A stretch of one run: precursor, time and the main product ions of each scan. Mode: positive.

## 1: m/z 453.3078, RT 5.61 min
120.077 [22], 136.070 [21]
152.065 [19], 157.127 [23]
172.129 [770], 173.133 [57]
187.104 [20], 194.113 [31]
195.108 [22], 199.175 [36]
203.062 [28], 208.129 [19]
230.078 [22], 231.059 [83]
254.134 [38], 255.147 [47]
268.109 [19], 269.184 [999]
270.187 [121], 271.188 [29]
283.142 [65], 286.876 [77]
291.168 [25], 298.137 [24]
304.889 [22], 316.148 [18]
322.090 [45], 344.143 [25]

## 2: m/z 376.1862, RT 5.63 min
113.029 [41], 113.102 [86]
120.076 [340], 141.097 [402]
149.054 [42], 166.081 [75]
169.092 [756], 170.055 [59]
170.096 [65], 184.074 [38]
187.084 [46], 188.123 [39]
188.159 [56], 193.129 [41]
194.111 [48], 198.019 [40]
211.104 [999], 212.089 [42]
212.107 [158], 214.104 [66]
216.030 [38], 216.108 [39]
219.109 [67], 221.125 [41]
229.093 [50], 258.921 [54]
260.900 [66], 285.131 [44]

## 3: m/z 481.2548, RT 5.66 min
136.070 [154], 165.050 [51]
169.129 [62], 172.129 [639]
179.102 [48], 186.121 [53]
187.140 [125], 196.093 [116]
197.125 [609], 198.127 [100]
200.099 [75], 214.106 [221]
215.136 [237], 221.114 [261]
222.114 [49], 222.145 [61]
225.119 [121], 232.115 [121]
238.141 [685], 239.143 [97]
269.184 [999], 270.188 [116]
300.157 [98], 319.201 [104]
348.179 [81], 397.212 [47]
445.234 [570], 446.238 [173]

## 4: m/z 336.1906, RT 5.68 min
120.076 [999], 121.079 [84]
144.075 [65], 149.054 [59]
154.118 [42], 166.082 [224]
177.098 [492], 178.101 [72]
180.939 [50], 182.918 [54]
189.098 [39], 196.935 [186]
198.915 [43], 198.950 [279]
200.931 [146], 202.927 [53]
205.094 [43], 214.946 [306]
216.925 [55], 216.961 [51]
218.940 [97], 222.146 [426]
223.149 [98], 229.166 [122]
232.957 [199], 234.937 [83]
250.968 [64], 279.167 [40]

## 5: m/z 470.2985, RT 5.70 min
156.076 [44], 158.090 [43]
171.072 [56], 171.145 [48]
172.129 [999], 173.129 [62]
186.083 [100], 187.068 [29]
189.083 [56], 190.102 [41]
201.120 [45], 211.105 [30]
229.094 [151], 236.137 [31]
243.110 [32], 258.158 [35]
263.137 [39], 269.184 [433]
270.186 [50], 282.143 [30]
285.217 [33], 287.184 [34]
320.866 [83], 334.880 [96]
338.877 [31], 352.895 [33]
404.961 [34], 422.207 [62]

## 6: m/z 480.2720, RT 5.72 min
136.071 [44], 171.144 [29]
172.129 [459], 173.132 [31]
178.081 [33], 187.140 [62]
196.093 [48], 197.125 [34]
210.124 [39], 211.139 [37]
213.157 [35], 214.104 [165]
215.135 [44], 222.146 [52]
232.114 [112], 238.140 [78]
269.184 [999], 270.188 [109]
300.160 [38], 319.199 [37]
329.185 [33], 348.179 [28]
349.179 [36], 397.213 [60]
427.224 [41], 445.235 [363]
446.240 [88], 447.244 [30]

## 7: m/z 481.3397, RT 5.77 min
172.129 [433], 173.132 [46]
183.145 [85], 211.140 [85]
212.143 [11], 269.184 [999]
270.187 [167], 271.189 [18]

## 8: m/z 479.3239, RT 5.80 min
172.129 [432], 173.132 [39]
183.145 [98], 185.161 [11]
211.140 [76], 212.144 [12]
269.184 [999], 270.187 [155]
271.189 [19]

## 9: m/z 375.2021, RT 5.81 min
130.060 [24], 132.075 [77]
144.075 [102], 146.055 [29]
155.101 [27], 159.087 [548]
160.090 [64], 169.072 [35]
170.056 [235], 171.059 [29]
171.088 [21], 187.082 [97]
188.066 [80], 197.125 [71]
199.083 [23], 202.118 [125]
205.094 [28], 208.898 [64]
215.079 [27], 216.110 [117]
226.909 [43], 236.906 [52]
244.106 [49], 244.131 [999]
245.133 [155], 249.926 [25]
261.157 [44], 300.169 [20]

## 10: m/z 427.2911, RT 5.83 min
133.059 [207], 144.074 [251]
152.102 [250], 169.997 [238]
172.129 [999], 173.131 [301]
184.015 [220], 194.111 [203]
197.123 [251], 206.114 [205]
210.106 [203], 213.040 [512]
220.953 [202], 230.079 [196]
231.051 [407], 242.154 [226]
243.169 [222], 244.132 [300]
248.949 [196], 254.134 [217]
258.132 [250], 270.123 [212]
282.076 [243], 284.133 [233]
293.147 [203], 338.245 [279]
353.150 [245], 383.216 [427]

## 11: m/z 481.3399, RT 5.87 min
154.118 [29], 171.108 [12]
171.144 [31], 172.129 [572]
173.132 [55], 181.093 [56]
183.144 [27], 185.161 [64]
197.124 [18], 199.104 [32]
200.128 [13], 211.141 [28]
213.155 [40], 216.119 [16]
247.106 [12], 269.184 [999]
270.187 [139], 271.189 [17]
378.129 [10], 399.228 [33]

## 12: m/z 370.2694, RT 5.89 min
120.075 [470], 152.103 [275]
159.087 [293], 159.108 [230]
169.129 [999], 170.055 [708]
173.124 [835], 174.143 [679]
176.138 [311], 194.112 [341]
197.125 [245], 199.176 [688]
208.095 [329], 208.899 [574]
209.126 [280], 223.079 [256]
224.913 [252], 225.123 [238]
226.912 [279], 236.906 [247]
237.912 [297], 244.130 [327]
244.154 [395], 244.919 [341]
261.025 [627], 264.886 [243]
279.034 [356], 295.174 [395]

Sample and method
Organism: Aspergillus niger
MS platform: impact II
Study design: Aspergillus niger ATCC 1015 was grown in three different media (YPD, AF6 and EG:JM) to compare its metabolite profiles.
Medium: EG:JM
Strain: ATCC 1015
Dataset: Aspergillus niger ATCC 1015 in different media
Keywords: Aspergillus niger ATCC 1015, Aspergillus
MassIVE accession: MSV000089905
